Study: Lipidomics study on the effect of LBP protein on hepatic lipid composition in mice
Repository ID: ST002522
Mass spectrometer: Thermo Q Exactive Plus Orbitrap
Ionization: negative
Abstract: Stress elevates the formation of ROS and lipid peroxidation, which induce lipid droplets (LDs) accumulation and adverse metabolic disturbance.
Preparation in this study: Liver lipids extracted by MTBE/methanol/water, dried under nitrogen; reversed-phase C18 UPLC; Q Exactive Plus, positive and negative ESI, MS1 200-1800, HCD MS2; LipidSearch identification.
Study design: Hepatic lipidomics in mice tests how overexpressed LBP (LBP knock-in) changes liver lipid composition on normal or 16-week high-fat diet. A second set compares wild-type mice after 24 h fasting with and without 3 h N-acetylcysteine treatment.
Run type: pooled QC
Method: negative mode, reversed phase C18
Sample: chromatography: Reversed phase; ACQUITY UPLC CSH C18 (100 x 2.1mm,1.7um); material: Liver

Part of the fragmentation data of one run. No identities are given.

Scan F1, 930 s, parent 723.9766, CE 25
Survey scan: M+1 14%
peaks = {279.2310: 100, 677.6619: 20, 415.2231: 13, 152.9936: 10, 280.2328: 9}

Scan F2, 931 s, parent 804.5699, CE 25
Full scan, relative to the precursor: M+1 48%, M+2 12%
peaks = {126.9033: 100, 281.2465: 4}

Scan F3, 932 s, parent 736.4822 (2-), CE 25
peaks = {279.2308: 100, 305.2467: 33, 415.2224: 17, 227.8324: 12, 152.9937: 11, 301.5563: 6, 736.4915: 6, 412.9286: 6, 80.3146: 6, 77.7865: 5, 220.7734: 5, 230.2964: 4}

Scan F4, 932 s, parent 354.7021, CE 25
peaks = {354.7016: 100, 126.9031: 81, 197.1426: 14, 284.0287: 13}

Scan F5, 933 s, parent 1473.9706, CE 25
peaks = {279.2310: 100, 415.2229: 44, 152.9939: 38, 695.4625: 22, 721.4774: 21, 305.2465: 20, 78.9574: 20, 433.2331: 16, 1473.9719: 8, 280.2342: 6, 441.2386: 5}

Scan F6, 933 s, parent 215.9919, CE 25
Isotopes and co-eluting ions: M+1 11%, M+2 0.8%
peaks = {215.9916: 100, 144.0072: 2}

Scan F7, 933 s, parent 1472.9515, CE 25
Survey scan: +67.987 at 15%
peaks = {279.2310: 100, 280.2340: 39, 152.9938: 34, 415.2223: 31, 854.4340: 18, 78.9574: 12, 416.2265: 10, 853.4346: 10, 855.4429: 8, 281.2395: 7, 255.2304: 7, 695.4601: 6, 719.4557: 6, 433.2332: 5, 303.2295: 4, 417.2297: 4}

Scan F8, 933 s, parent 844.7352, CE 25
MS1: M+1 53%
peaks = {279.2307: 100, 324.1441: 17, 110.9399: 16, 197.8105: 14, 209.0749: 14, 182.1850: 13, 84.9491: 13, 87.9145: 12}

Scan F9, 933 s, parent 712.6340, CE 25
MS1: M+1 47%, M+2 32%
peaks = {230.6817: 100, 232.4426: 67, 103.5698: 64, 162.2194: 58, 168.0515: 57, 75.2593: 57, 255.2223: 57, 75.9890: 56, 111.8330: 54}

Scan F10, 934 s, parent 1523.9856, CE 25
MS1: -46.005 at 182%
peaks = {279.2317: 100, 152.9944: 42, 305.2461: 33, 415.2220: 25, 880.4561: 25, 280.2339: 21, 306.2501: 17, 530.9437: 17, 307.2617: 16, 327.2319: 16, 231.6418: 15, 374.8400: 14, 154.3181: 13, 416.6138: 13, 416.2308: 13, 75.6898: 13}

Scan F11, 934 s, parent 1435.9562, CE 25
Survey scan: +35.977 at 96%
peaks = {279.2314: 100, 152.9939: 47, 415.2239: 39, 683.4552: 30, 267.2324: 29, 695.4578: 24, 433.2339: 15, 78.9574: 15, 1435.9419: 14, 110.9449: 8, 403.2271: 7, 168.0607: 7, 398.9099: 7, 406.3729: 6, 75.9583: 6, 115.0502: 6, 125.8404: 6}

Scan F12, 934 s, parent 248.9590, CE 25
peaks = {112.9838: 100, 136.9085: 4, 110.9468: 4, 99.9240: 4}

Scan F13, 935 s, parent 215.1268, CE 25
peaks = {215.0079: 100, 214.9582: 1, 215.0557: 1}

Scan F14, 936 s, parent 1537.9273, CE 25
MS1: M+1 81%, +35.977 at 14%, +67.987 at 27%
peaks = {279.2307: 100, 415.2249: 52, 301.5369: 51, 1469.9667: 46, 1522.2725: 42, 978.1420: 40, 725.9032: 38, 468.6379: 37, 853.4439: 37, 167.2042: 36, 877.2983: 36, 228.2941: 32}

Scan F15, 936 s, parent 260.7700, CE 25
peaks = {126.9033: 100, 260.7700: 88, 187.0959: 23, 125.0951: 7}

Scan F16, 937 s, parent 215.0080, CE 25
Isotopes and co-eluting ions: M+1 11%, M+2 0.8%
peaks = {215.0079: 100, 214.9584: 1}

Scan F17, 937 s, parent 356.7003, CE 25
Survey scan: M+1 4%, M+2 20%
peaks = {356.6999: 100, 126.9032: 85, 301.5555: 10}

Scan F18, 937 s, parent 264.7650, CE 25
peaks = {126.9032: 100, 264.7647: 80, 96.9583: 7}

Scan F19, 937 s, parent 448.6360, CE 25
peaks = {448.6349: 100, 126.9033: 47, 220.2253: 6, 87.2399: 6, 107.9507: 6}

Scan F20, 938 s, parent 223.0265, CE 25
peaks = {223.0264: 100, 179.1059: 2}

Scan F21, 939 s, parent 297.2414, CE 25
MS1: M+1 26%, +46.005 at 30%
peaks = {297.2410: 100, 230.7507: 3}

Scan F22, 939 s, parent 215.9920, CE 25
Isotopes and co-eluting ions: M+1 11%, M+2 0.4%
peaks = {215.9918: 100, 144.0073: 3}

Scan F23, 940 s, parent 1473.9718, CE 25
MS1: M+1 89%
peaks = {279.2310: 100, 415.2228: 37, 152.9939: 37, 78.9573: 19, 281.2467: 14, 433.2328: 14, 303.2307: 9, 305.2470: 8, 280.2356: 7, 719.4612: 7, 697.4767: 7, 695.4589: 6, 721.4767: 6, 1473.9764: 5}

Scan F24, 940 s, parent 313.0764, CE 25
peaks = {91.0203: 100, 75.0070: 20, 92.9997: 9, 255.2305: 8, 297.0447: 5, 269.2112: 5, 228.8682: 5, 228.8461: 4}

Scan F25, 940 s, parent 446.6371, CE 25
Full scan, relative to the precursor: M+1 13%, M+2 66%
peaks = {446.6369: 100, 126.9032: 42, 301.5575: 15, 301.5154: 7, 153.2965: 5, 98.2698: 4, 126.2238: 4, 144.9010: 4, 148.3285: 4}

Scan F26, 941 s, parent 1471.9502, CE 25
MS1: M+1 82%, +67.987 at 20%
peaks = {279.2306: 100, 415.2228: 33, 152.9935: 22, 853.4329: 21, 280.2340: 18, 854.4390: 15, 1471.9469: 15, 855.4492: 10, 78.9573: 7, 281.2470: 6, 416.2270: 6, 91.0207: 5, 732.2830: 4}

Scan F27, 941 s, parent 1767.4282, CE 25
peaks = {223.0263: 100, 165.0389: 82, 91.0203: 51, 149.0075: 32, 239.0578: 23, 224.0265: 15, 92.9995: 11, 166.0390: 6, 297.0439: 6, 301.5624: 4}

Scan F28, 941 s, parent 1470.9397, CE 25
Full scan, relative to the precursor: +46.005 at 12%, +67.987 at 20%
peaks = {279.2311: 100, 415.2239: 31, 853.4442: 22, 152.9938: 16, 1470.9291: 10, 280.2332: 6, 427.3709: 5, 110.9381: 5, 523.7547: 5, 1138.2471: 5, 871.4387: 5, 323.1591: 4, 91.0200: 4, 145.0721: 4, 252.1690: 4, 221.1716: 4}

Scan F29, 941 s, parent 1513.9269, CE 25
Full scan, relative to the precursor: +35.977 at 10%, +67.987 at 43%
peaks = {279.2309: 100, 253.2163: 58, 1445.9331: 52, 152.9944: 45, 415.2234: 32, 281.2457: 20, 853.4276: 20, 389.2097: 20, 495.1661: 17, 99.4287: 16, 589.5211: 16, 76.0133: 15, 87.6506: 15, 270.1429: 15}

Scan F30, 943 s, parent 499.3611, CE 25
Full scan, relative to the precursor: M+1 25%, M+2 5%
peaks = {255.2311: 100, 125.0954: 90, 261.1330: 57, 187.0960: 55, 499.3645: 51, 243.1223: 43}

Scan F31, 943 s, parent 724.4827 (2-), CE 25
peaks = {279.2309: 100, 281.2473: 44, 415.2255: 25, 724.4827: 10, 87.6606: 7, 678.6765: 7, 230.5338: 7, 152.9937: 7, 301.5255: 6, 641.0255: 6, 1076.6863: 6, 91.9239: 6, 220.5097: 6, 1200.2191: 6, 177.8279: 6, 144.9051: 6, 98.2748: 6}

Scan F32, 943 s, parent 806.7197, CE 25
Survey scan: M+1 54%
peaks = {628.5193: 100, 255.2298: 88, 760.6201: 72, 126.9035: 39, 606.4521: 36, 137.8237: 34, 101.0736: 31, 85.0988: 30}

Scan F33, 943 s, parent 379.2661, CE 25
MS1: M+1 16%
peaks = {98.2637: 100, 144.8875: 73, 125.8904: 68, 80.7538: 67}

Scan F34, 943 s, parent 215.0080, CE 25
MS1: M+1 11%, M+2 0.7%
peaks = {215.0079: 100, 215.0566: 1, 214.9589: 1, 215.1269: 1}

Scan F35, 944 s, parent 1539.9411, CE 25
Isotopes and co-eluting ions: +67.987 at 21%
peaks = {279.2312: 100, 229.5021: 51, 415.2186: 47, 1471.9725: 39, 683.3215: 34, 301.5517: 33, 1053.7780: 32, 89.1200: 30, 144.8898: 29, 268.9309: 27, 292.0185: 27, 203.8377: 26, 318.4116: 26}

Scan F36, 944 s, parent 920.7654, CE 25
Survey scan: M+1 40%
peaks = {327.2325: 100, 227.8519: 43, 742.6054: 42, 95.8908: 19, 129.1483: 18, 123.8907: 18, 193.9539: 18}

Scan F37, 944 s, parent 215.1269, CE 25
peaks = {215.0079: 100, 214.9580: 1, 215.0558: 1, 215.1257: 1}

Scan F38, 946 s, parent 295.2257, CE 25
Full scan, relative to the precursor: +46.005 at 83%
peaks = {295.2252: 100, 178.9342: 6, 76.0801: 6, 110.9359: 6, 80.9067: 5, 177.0314: 5}

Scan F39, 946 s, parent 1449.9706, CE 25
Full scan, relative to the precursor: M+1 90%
peaks = {279.2310: 100, 415.2231: 38, 152.9939: 32, 78.9574: 19, 281.2466: 18, 695.4623: 17, 697.4771: 16, 433.2334: 13, 1449.9698: 6, 417.2392: 5, 280.2337: 4}

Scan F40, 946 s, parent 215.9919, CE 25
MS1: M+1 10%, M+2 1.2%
peaks = {215.9915: 100, 144.0072: 2}

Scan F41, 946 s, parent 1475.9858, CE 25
peaks = {279.2310: 100, 152.9939: 36, 415.2230: 36, 78.9574: 19, 307.2623: 15, 433.2333: 15, 695.4606: 14, 280.2345: 11, 723.4921: 11, 281.2452: 6, 305.2474: 5}

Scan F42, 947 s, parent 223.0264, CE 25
peaks = {223.0265: 100, 179.1069: 5}

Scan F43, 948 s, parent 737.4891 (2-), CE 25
peaks = {279.2311: 100, 307.2622: 30, 415.2221: 26, 230.0545: 13, 152.9939: 12, 305.2455: 12, 301.5616: 10, 110.9304: 9, 99.0565: 8, 342.7655: 8, 113.4366: 8, 225.4584: 8, 301.5260: 8, 83.2093: 7, 1254.0520: 7, 247.7584: 7, 236.2033: 7, 256.9370: 7, 249.7873: 7}

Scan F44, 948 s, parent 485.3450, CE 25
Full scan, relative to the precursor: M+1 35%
peaks = {255.2301: 100, 111.0796: 77, 229.1049: 71, 247.1162: 70, 485.3463: 56, 173.0798: 36, 392.4071: 30, 110.9315: 28, 284.8012: 28, 307.7108: 27}

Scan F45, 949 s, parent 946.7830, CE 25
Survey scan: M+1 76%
peaks = {327.2313: 100, 587.0954: 55, 216.7971: 54, 151.8126: 50, 262.1923: 50, 145.0832: 49, 369.1759: 45}

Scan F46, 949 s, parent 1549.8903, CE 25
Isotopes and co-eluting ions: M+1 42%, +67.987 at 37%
peaks = {279.2307: 100, 623.1437: 52, 280.2336: 37, 132.1585: 35, 352.7108: 29, 145.6154: 28, 78.6610: 28, 112.6445: 27, 301.5324: 27}

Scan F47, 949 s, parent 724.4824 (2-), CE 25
peaks = {279.2308: 100, 281.2466: 38, 415.2231: 21, 152.9943: 10, 724.4875: 8, 227.4230: 7, 301.5534: 5, 417.2436: 5}

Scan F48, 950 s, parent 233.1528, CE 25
peaks = {233.1530: 100, 159.0647: 32, 188.9407: 22, 116.9187: 13, 176.9406: 13, 97.0644: 12, 100.9241: 10, 145.9226: 8, 187.9341: 7, 115.9191: 7, 144.9507: 7, 99.9240: 6, 158.9300: 4, 219.9230: 4, 101.9323: 4, 117.9265: 3, 116.9271: 3, 164.9256: 3}

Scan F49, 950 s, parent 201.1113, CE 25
peaks = {201.1113: 100, 139.1109: 26, 183.1010: 18, 157.0853: 16, 158.8917: 11, 183.0652: 5, 139.0745: 5, 112.9382: 5, 155.1422: 4, 97.0278: 4, 168.0460: 3, 143.1061: 3, 99.0065: 3}

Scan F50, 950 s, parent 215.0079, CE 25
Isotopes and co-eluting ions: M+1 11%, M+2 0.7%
peaks = {215.0079: 100, 215.0572: 1, 214.9595: 1}

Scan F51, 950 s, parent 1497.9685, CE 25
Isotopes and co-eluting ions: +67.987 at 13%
peaks = {279.2307: 100, 415.2202: 29, 152.9943: 27, 1497.9547: 24, 853.4341: 14, 281.2461: 12, 305.2453: 12, 879.4423: 12, 855.4573: 10, 881.4760: 10, 307.2631: 10, 78.9575: 7, 528.8315: 6, 271.7220: 5}

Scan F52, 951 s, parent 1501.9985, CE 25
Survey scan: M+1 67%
peaks = {279.2311: 100, 152.9940: 54, 415.2245: 36, 281.2468: 32, 78.9570: 30, 280.2343: 26, 305.2460: 21, 282.2501: 12, 307.2602: 12, 433.2340: 11, 416.2255: 11, 301.5320: 10, 721.4760: 10, 723.4855: 10, 745.4759: 6, 229.4892: 6, 417.2342: 6, 618.5543: 6, 124.8519: 6, 414.2530: 5, 102.6906: 5, 203.6847: 5}

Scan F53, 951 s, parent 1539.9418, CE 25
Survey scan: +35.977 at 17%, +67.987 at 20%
peaks = {279.2314: 100, 110.9257: 39, 165.7869: 31, 1443.7811: 31, 153.6748: 31, 336.1656: 28, 83.1925: 28, 132.9297: 28, 257.7890: 27, 92.9007: 26, 79.4152: 24}

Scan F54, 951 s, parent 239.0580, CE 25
peaks = {223.0264: 100}

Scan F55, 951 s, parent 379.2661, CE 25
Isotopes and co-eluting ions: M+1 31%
peaks = {174.9541: 100, 110.9289: 27, 112.0243: 25, 309.1951: 23, 326.8079: 22}

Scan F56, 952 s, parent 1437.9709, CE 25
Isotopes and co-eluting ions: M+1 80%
peaks = {279.2303: 100, 152.9940: 61, 415.2227: 51, 433.2342: 31, 281.2463: 29, 78.9573: 28, 267.2301: 28, 695.4391: 27, 1068.6080: 24, 467.8421: 23, 109.1381: 20}

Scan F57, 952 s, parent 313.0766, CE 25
peaks = {91.0203: 100, 75.0070: 25, 92.9996: 9, 255.2308: 9, 297.0447: 8, 269.2106: 5}

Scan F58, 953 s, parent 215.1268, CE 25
peaks = {215.0079: 100, 215.0573: 1, 215.0468: 1}

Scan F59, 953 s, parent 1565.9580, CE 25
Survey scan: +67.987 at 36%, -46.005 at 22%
peaks = {279.2306: 100, 1497.9624: 42, 415.2216: 33, 152.9939: 23, 254.9447: 22, 349.8994: 22, 1449.7466: 22, 372.3051: 20, 831.5549: 20, 468.3067: 20, 1388.3157: 20, 172.5979: 19, 301.5443: 18, 243.3194: 18, 175.8209: 18, 307.2605: 17, 103.4681: 16}

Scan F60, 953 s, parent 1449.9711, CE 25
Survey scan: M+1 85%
peaks = {279.2309: 100, 415.2227: 40, 152.9939: 34, 695.4613: 22, 78.9573: 19, 433.2333: 16, 281.2467: 16, 697.4771: 15, 280.2342: 11, 1449.9760: 6, 696.4627: 6, 416.2256: 4}
